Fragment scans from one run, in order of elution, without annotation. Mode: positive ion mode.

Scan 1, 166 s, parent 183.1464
81.064:3 85.056:6 93.064:3 95.082:4 98.055:2 123.075:4 127.083:2 137.125:5 140.103:5 141.954:4 156.135:100 157.136:6 159.035:2 161.960:4 162.097:4 165.093:2 165.128:7 166.076:3 179.050:4 183.146:46

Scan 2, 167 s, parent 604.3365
89.053:4 133.084:6 155.098:4 177.109:8 181.056:2 188.106:2 199.123:2 210.111:3 221.134:3 265.166:2 276.148:2 305.133:2 309.199:2 335.182:2 337.102:3 338.111:2 351.176:2 365.137:6 370.236:2 395.167:3 514.090:2 593.345:3 593.862:3 601.326:8 601.848:8 602.293:2 602.370:5 604.335:100

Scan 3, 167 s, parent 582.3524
87.037:44 89.053:80 102.064:17 124.077:11 131.067:9 133.081:100 135.090:9 155.097:46 157.085:14 169.103:15 177.111:54 199.125:32 210.115:11 221.135:34 233.082:10 243.150:33 254.140:19 261.148:9 263.145:10 267.158:20 283.171:13 337.099:10 397.202:11 571.835:10 579.293:17 579.351:15 579.829:14 580.325:14

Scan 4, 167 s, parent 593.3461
89.054:58 101.057:13 133.080:100 144.072:38 151.071:13 153.086:15 155.092:24 166.087:34 177.109:66 188.098:34 210.114:40 232.126:25 254.144:36 269.173:15 276.157:16 337.105:39 337.197:19 351.177:31 353.215:16 365.137:31 366.145:20 368.127:16 570.189:13 589.811:22 590.309:30 591.244:19 591.304:27 591.370:18

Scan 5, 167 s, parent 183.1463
81.063:4 82.033:5 85.057:4 97.058:4 99.074:4 109.059:7 109.093:4 113.052:4 123.074:5 130.995:4 137.090:5 137.126:15 141.957:12 149.130:5 156.104:4 156.136:100 159.968:9 161.097:7 164.981:3 165.091:18 165.128:5 170.053:6 183.147:53

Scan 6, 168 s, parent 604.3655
87.038:11 89.054:39 102.062:12 113.053:8 124.078:20 133.082:100 155.096:30 177.109:81 181.046:7 199.122:27 210.113:7 221.138:52 232.127:15 243.145:13 254.139:8 265.163:22 277.103:14 335.185:7 337.108:10 365.133:11 391.217:7 405.189:7 593.343:15 593.845:8 601.324:12 601.852:17 602.353:10 602.860:13

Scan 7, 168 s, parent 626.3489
89.053:3 133.083:10 144.072:5 165.090:2 177.109:4 188.097:2 254.142:2 303.234:2 365.131:3 376.246:2 399.100:2 435.227:2 511.182:2 541.014:2 550.157:2 615.364:3 615.860:3 622.029:7 623.032:79 623.343:10 623.874:11 624.031:15 624.370:13 624.828:2 626.350:100

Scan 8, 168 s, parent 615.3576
89.054:21 90.057:12 133.081:100 144.075:37 166.088:20 177.109:53 181.047:43 188.100:26 209.083:16 210.117:31 221.133:12 232.126:27 254.134:13 276.154:17 277.101:23 287.156:12 298.165:13 303.112:14 305.136:25 330.150:11 335.190:12 393.237:12 417.159:13 612.330:39 612.870:13 613.235:18 613.345:21 615.359:23

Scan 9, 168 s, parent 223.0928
95.078:4 135.063:3 141.953:4 141.990:3 145.095:4 147.075:5 152.951:3 155.050:5 161.059:3 169.050:4 171.007:4 179.001:4 189.088:5 197.153:4 198.016:4 199.995:4 202.051:5 205.131:8 207.137:11 223.090:100

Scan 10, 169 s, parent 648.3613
83.044:2 89.056:3 133.083:5 144.072:2 166.091:4 177.112:5 188.098:3 221.136:2 254.163:2 276.147:2 277.104:6 305.133:5 333.132:2 335.177:5 337.105:25 338.106:7 351.212:2 365.200:3 377.185:2 391.168:2 395.216:2 637.373:3 637.868:2 645.353:6 645.890:14 646.381:9 646.852:2 648.362:100

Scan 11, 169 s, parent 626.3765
87.037:3 89.054:13 124.075:3 133.081:29 175.099:3 177.110:12 190.124:2 197.160:2 199.122:6 221.111:3 221.139:4 243.148:5 309.190:2 337.101:3 365.141:3 414.973:2 441.283:2 541.008:4 615.370:3 615.870:2 622.025:4 623.030:100 623.304:4 623.335:7 623.863:5 624.033:26 624.267:2 624.350:4

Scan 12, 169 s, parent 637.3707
89.053:57 117.091:14 124.076:19 133.081:100 144.071:19 166.089:29 177.111:42 188.101:52 210.112:46 221.140:14 232.128:41 245.145:12 254.142:19 272.160:11 277.107:16 298.167:11 309.192:19 323.183:11 337.200:17 408.219:11 437.257:17 615.853:13 622.261:12 633.841:29 634.343:40 635.332:20 635.398:18 637.372:22

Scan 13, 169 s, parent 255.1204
83.073:4 105.026:8 121.027:7 121.094:3 125.019:4 127.069:5 149.056:100 150.064:14 155.102:5 158.041:6 163.073:4 168.109:3 169.090:7 172.107:4 176.110:5 179.067:12 179.108:4 181.091:5 183.023:4 185.127:4 198.091:5 212.195:14 219.135:4 220.103:5 229.074:4 231.057:5 237.099:5 252.129:5

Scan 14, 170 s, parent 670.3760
83.043:2 128.059:2 133.079:4 177.110:4 179.086:2 181.048:5 188.099:4 210.116:4 221.134:6 232.128:4 339.122:3 345.195:2 349.201:2 351.180:2 353.180:2 367.247:2 370.066:2 385.186:2 399.175:2 401.205:2 433.256:2 469.133:2 659.382:4 659.882:3 667.367:4 667.894:16 668.398:10 670.373:100

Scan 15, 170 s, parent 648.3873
79.048:7 87.038:8 89.054:22 124.074:10 133.082:39 146.091:6 155.095:14 168.098:7 177.108:23 199.120:14 221.132:11 239.146:7 240.120:6 243.148:11 265.161:9 337.104:100 338.104:24 339.107:6 349.166:6 365.138:10 365.194:7 367.203:7 407.198:6 637.370:8 645.267:6 645.878:19 646.371:14 646.863:6

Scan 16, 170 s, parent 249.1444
105.030:2 119.078:1 121.023:1 123.077:1 128.073:1 129.048:12 141.064:2 153.129:2 172.069:2 177.053:2 182.060:1 184.094:2 186.125:3 192.090:2 195.029:2 201.093:2 207.060:1 208.117:2 214.994:2 215.021:4 216.048:1 220.074:1 221.116:2 222.156:1 227.040:2 232.134:2 240.113:1 249.145:100

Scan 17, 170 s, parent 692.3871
81.032:2 133.080:4 144.075:4 151.069:2 166.086:4 173.127:2 181.044:3 188.102:2 210.115:6 251.116:3 262.133:3 277.165:2 337.103:3 349.198:4 350.159:3 351.174:3 351.211:4 358.210:2 367.196:2 375.189:2 379.208:3 419.225:2 659.383:3 677.269:2 682.391:3 689.912:11 690.407:12 692.388:100

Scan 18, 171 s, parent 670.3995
89.054:63 111.066:28 133.082:100 144.073:29 155.099:65 169.085:28 177.108:41 199.123:27 227.112:21 235.145:28 243.154:28 265.163:49 309.192:23 347.217:25 353.084:27 353.156:26 353.224:27 366.158:20 381.211:29 442.266:21 481.017:26 541.423:28 617.497:20 659.899:35 660.391:27 667.373:52 667.888:32 668.389:66

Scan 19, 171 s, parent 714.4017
89.054:4 107.044:3 133.079:3 149.093:2 166.092:4 177.099:5 231.116:3 236.130:2 261.149:2 281.172:3 333.210:2 339.174:3 373.152:2 383.198:4 401.228:3 403.211:3 561.336:2 585.311:2 637.235:2 678.417:2 703.432:3 703.906:3 711.279:2 711.378:4 711.421:3 711.922:8 712.428:10 714.402:100

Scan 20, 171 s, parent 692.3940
81.024:8 89.057:8 133.084:22 155.095:11 177.109:15 199.121:8 219.136:7 221.089:7 243.141:13 245.111:8 254.143:7 279.082:8 303.137:7 333.204:8 334.212:9 351.170:9 352.210:8 367.173:8 379.171:11 379.212:7 471.239:7 484.207:7 626.879:7 681.911:9 685.975:9 689.376:13 689.901:10 692.388:100

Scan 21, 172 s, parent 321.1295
81.062:1 104.004:1 123.035:1 149.094:2 159.050:1 170.106:1 181.060:1 181.084:1 187.072:1 191.096:1 201.119:1 210.119:1 212.068:1 225.121:1 230.026:1 235.125:1 239.034:1 257.092:1 258.078:1 266.146:1 268.126:1 285.164:1 304.190:2 306.201:1 319.117:14 319.151:6 319.183:3 321.130:100

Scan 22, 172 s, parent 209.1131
99.038:4 99.075:5 105.029:37 107.081:7 111.077:3 121.074:3 123.074:4 125.090:5 127.072:9 127.108:4 133.095:9 135.112:6 143.993:3 149.030:4 149.056:100 151.107:4 153.091:15 162.085:3 171.069:6 173.126:7 187.011:5 190.077:5 191.062:3 191.103:3 191.154:7 197.005:4 197.079:4 209.112:61

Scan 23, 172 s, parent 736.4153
81.026:17 97.058:8 113.047:6 123.034:7 131.081:8 133.099:8 165.091:7 193.065:6 195.100:6 203.104:7 225.115:7 247.132:7 276.155:8 279.155:8 351.179:8 355.233:8 359.222:6 391.205:9 415.241:7 419.250:7 421.186:8 435.235:6 550.568:6 583.826:6 733.286:6 733.920:17 734.435:11 736.414:100

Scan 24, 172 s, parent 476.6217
89.054:73 102.063:44 112.088:14 124.075:46 133.082:100 146.089:45 155.097:33 157.081:11 164.099:15 168.102:14 175.094:13 177.109:71 178.118:15 210.119:13 221.134:17 233.074:18 249.148:13 261.109:12 265.137:19 267.151:13 291.147:15 305.160:13 341.203:13 400.683:11 419.157:13 421.198:17 461.223:13 474.296:11

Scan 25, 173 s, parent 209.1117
79.052:3 93.063:3 95.043:2 99.039:15 105.028:13 116.056:2 119.078:5 133.099:6 141.085:7 149.017:3 149.055:100 149.128:4 151.107:11 153.085:17 163.149:4 167.016:4 167.142:4 173.130:4 177.057:4 181.102:3 191.126:3 192.101:4 193.126:3 193.153:6 199.064:4 209.115:34

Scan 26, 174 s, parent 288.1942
131.081:3 133.099:4 138.102:4 147.092:5 156.011:4 156.061:6 169.119:4 185.107:9 193.129:5 199.165:5 206.097:5 207.191:4 213.125:12 215.055:5 215.137:8 215.179:5 225.110:5 227.132:5 233.161:7 246.205:4 250.105:4 251.124:4 252.172:5 269.154:4 271.190:8 277.061:5 282.100:5 288.194:100

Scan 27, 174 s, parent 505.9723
80.045:22 87.043:27 89.056:50 102.061:49 124.074:63 125.093:18 131.067:22 133.082:82 166.085:37 177.108:100 199.113:18 202.058:17 203.133:18 210.119:21 221.134:19 233.075:29 267.155:23 267.195:20 279.159:26 285.093:23 293.171:23 333.179:17 337.105:31 365.055:19 391.262:17 503.230:45 504.227:18 504.262:19

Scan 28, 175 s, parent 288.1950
111.069:6 111.080:6 129.949:7 147.004:5 164.085:11 173.093:7 182.093:9 189.116:8 195.045:9 196.972:9 208.098:10 213.129:12 214.119:9 215.144:10 216.158:10 221.097:5 223.120:7 229.153:8 234.140:5 237.039:5 241.074:12 245.151:7 251.131:8 258.059:6 267.123:8 272.195:5 277.129:5 288.195:100

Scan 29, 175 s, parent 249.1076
87.039:3 107.076:2 117.063:2 125.095:3 127.034:2 131.082:2 132.951:2 148.050:3 148.972:2 150.054:3 161.093:2 173.057:2 175.065:4 182.113:2 203.183:2 204.017:2 204.085:3 221.107:3 226.106:3 230.044:2 232.136:3 233.147:3 236.112:2 240.116:3 243.011:2 243.099:2 243.257:2 249.107:100

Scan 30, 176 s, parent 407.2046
121.067:3 121.097:4 125.096:3 135.074:3 181.080:2 183.081:2 195.016:3 207.139:4 211.138:2 217.091:2 233.078:5 233.112:4 238.086:2 239.095:2 251.124:24 252.161:2 263.125:2 265.139:5 266.154:2 267.153:4 285.136:3 333.197:2 335.092:2 361.141:2 389.194:4 405.189:27 405.224:10 407.204:100

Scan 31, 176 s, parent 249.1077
85.058:5 87.039:4 99.079:3 107.081:5 121.061:5 123.075:5 130.989:5 165.067:7 171.126:4 184.999:3 185.064:4 191.055:3 191.099:10 193.055:4 200.055:3 201.077:5 205.788:3 215.131:4 225.096:3 236.098:5 239.058:3 240.102:5 249.109:100

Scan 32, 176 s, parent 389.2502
149.059:2 153.049:3 165.124:2 183.100:2 184.128:2 184.992:2 185.124:2 225.114:3 233.046:2 235.090:2 243.093:2 249.181:3 251.114:3 263.117:2 277.108:2 277.183:2 282.082:2 284.123:2 293.198:2 297.182:2 303.026:2 345.206:2 373.197:2 381.206:2 387.165:2 387.224:3 387.248:3 389.252:100

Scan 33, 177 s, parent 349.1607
93.041:1 125.054:1 125.091:1 128.109:1 131.082:1 143.094:1 165.093:2 175.073:1 189.121:1 193.081:1 195.100:1 197.008:1 207.108:1 220.172:1 235.127:1 244.089:1 267.161:1 269.113:1 277.220:1 285.192:1 297.180:1 331.204:1 332.145:2 333.208:1 338.196:1 347.143:4 347.182:4 349.162:100

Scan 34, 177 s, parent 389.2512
95.082:3 109.080:2 119.083:4 157.085:3 162.061:2 169.085:3 178.876:2 195.095:4 204.080:4 205.124:2 213.109:5 224.135:3 228.105:4 235.091:6 237.075:3 262.120:2 265.150:2 288.193:3 289.176:4 305.202:2 307.105:2 333.166:4 346.238:3 355.658:3 371.164:5 387.172:4 387.238:4 389.251:100

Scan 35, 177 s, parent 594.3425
87.032:51 89.054:72 124.078:92 133.081:78 155.097:58 165.088:47 166.086:40 167.072:62 171.104:63 177.108:76 188.102:41 190.112:58 191.068:53 199.124:96 245.134:73 263.164:46 277.142:42 279.157:68 365.137:100 415.235:80 435.221:42 537.304:48 541.316:43 591.261:75 591.317:85 592.232:55 592.327:83 592.673:42

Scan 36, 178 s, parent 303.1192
99.038:7 124.048:8 124.074:7 125.093:9 127.106:9 137.056:8 138.039:11 149.059:7 151.069:11 167.105:13 175.056:8 177.085:8 183.109:9 194.969:8 219.092:10 221.103:11 222.051:7 238.200:8 242.213:11 245.092:9 245.141:8 246.134:9 247.100:10 267.196:11 283.064:11 301.100:10 301.137:12 303.120:100

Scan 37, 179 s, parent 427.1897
125.097:5 139.075:7 154.098:7 189.124:5 197.119:7 209.110:5 219.098:5 222.143:5 237.062:5 237.109:5 240.133:5 248.058:6 285.023:5 285.215:4 307.089:4 313.085:4 313.144:6 335.211:5 337.168:5 373.197:6 373.236:8 379.112:4 385.243:6 409.231:9 424.224:5 425.216:26 425.247:17 427.193:100

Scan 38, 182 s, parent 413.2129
99.040:4 99.073:4 141.093:3 145.062:4 155.063:5 155.101:5 161.052:3 163.082:3 179.140:4 189.112:3 193.166:3 217.158:4 225.102:3 226.109:3 227.122:3 249.147:3 255.097:3 261.095:4 277.090:3 352.169:3 377.287:4 378.217:4 395.217:3 402.221:3 411.162:12 411.208:8 411.280:6 413.213:100

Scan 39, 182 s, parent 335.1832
141.088:1 149.055:4 149.094:2 150.062:4 151.042:1 151.072:1 167.075:2 205.122:1 219.214:1 226.008:2 233.071:2 255.087:1 257.081:1 259.175:1 266.085:1 277.148:1 277.174:2 279.226:2 298.144:1 316.162:2 317.127:2 318.179:1 333.092:14 333.132:9 333.165:6 333.207:4 333.251:1 335.183:100

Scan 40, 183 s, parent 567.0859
124.074:14 133.084:14 135.078:12 146.094:8 147.042:10 165.085:14 177.112:12 209.128:10 219.064:9 241.140:11 251.119:13 336.186:13 337.104:100 338.106:36 359.188:10 365.136:16 462.924:8 487.257:8 493.280:10 495.215:8 528.266:8 551.323:9 564.283:18 564.340:13 565.210:14 565.261:37 565.301:72 565.357:25

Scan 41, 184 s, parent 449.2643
123.077:16 147.971:15 149.066:15 167.073:13 195.111:13 201.121:13 223.092:18 233.165:14 245.136:20 251.134:19 261.165:19 269.134:17 276.150:14 284.126:13 293.172:14 309.153:13 333.167:24 335.182:27 337.124:13 373.160:18 389.198:14 393.227:42 413.236:13 431.225:18 431.255:22 433.248:14 447.203:46 447.233:100

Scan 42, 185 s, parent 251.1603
79.047:3 97.097:2 121.096:2 122.107:4 125.053:2 126.036:3 139.113:5 151.040:3 151.071:4 155.139:4 156.061:4 161.132:3 169.041:3 181.078:3 191.062:3 192.001:3 202.090:3 206.082:4 218.021:3 220.074:3 221.111:3 230.022:3 232.128:3 233.148:3 239.020:3 245.074:3 247.089:3 251.160:100

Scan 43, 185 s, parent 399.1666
89.053:19 123.106:4 137.093:4 145.046:5 149.056:100 150.057:13 153.091:5 157.079:5 167.057:4 189.073:7 189.107:7 193.083:20 193.112:4 212.079:4 227.126:12 233.094:19 234.104:5 261.117:5 281.199:4 289.167:4 293.105:8 293.213:5 337.123:12 361.236:4 363.225:6 363.253:4 365.202:4 397.214:12

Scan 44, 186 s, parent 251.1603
83.004:5 99.084:7 106.029:7 113.056:4 125.096:8 147.043:5 149.053:4 151.085:5 157.078:4 181.074:4 185.044:4 191.025:5 191.059:7 191.095:4 192.071:6 204.103:10 207.126:5 210.031:6 213.083:6 233.145:11 235.137:5 235.165:4 241.074:9 244.117:4 245.067:4 246.028:5 249.027:6 251.158:100

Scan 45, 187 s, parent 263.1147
123.076:2 153.077:2 157.001:3 160.113:2 177.094:3 183.134:2 187.022:2 195.034:3 203.099:2 209.151:2 227.143:3 232.114:3 252.023:2 254.083:3 261.108:100 263.114:27

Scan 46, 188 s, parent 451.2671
99.040:4 177.087:4 183.098:4 195.058:3 209.073:3 225.122:3 229.119:4 229.139:4 251.125:6 261.108:4 291.162:4 309.151:3 335.182:25 336.184:4 337.188:3 349.197:4 375.218:3 391.206:5 393.225:22 394.230:3 399.214:3 431.198:3 448.258:4 448.296:6 449.165:4 449.249:52 449.287:11 451.264:100

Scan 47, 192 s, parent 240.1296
105.028:19 117.086:11 163.072:100 164.076:8

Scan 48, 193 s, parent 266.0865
95.073:15 99.040:14 105.028:88 117.085:30 123.078:18 151.112:15 161.092:14 163.070:100 164.082:16 166.980:16 174.120:18 182.972:40 189.985:14 196.949:28 199.972:14 200.982:53 205.012:50 205.158:19 207.003:17 207.031:44 207.951:21 212.985:39 231.998:16 235.004:20 247.130:15 249.175:24 253.020:72 254.016:17

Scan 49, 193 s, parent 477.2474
105.028:3 117.087:21 163.072:100 164.074:11 239.126:86 240.130:15 475.265:2

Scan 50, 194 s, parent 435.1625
125.092:1 171.096:1 189.110:2 227.126:7 228.129:1 245.137:12 246.138:1 377.161:1 397.223:3 398.217:1 415.233:6 416.237:1 417.259:1 418.263:1 433.156:1 433.217:2 433.253:2 435.162:100

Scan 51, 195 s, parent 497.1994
175.109:3 259.094:8 261.108:100 262.112:13 377.156:4 437.173:6 495.216:3 495.297:4 497.200:29

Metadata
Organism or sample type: Homo sapiens
Mass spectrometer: maXis
Run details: material: skin; clinical group: healthy
Dataset: DrugMetabolism
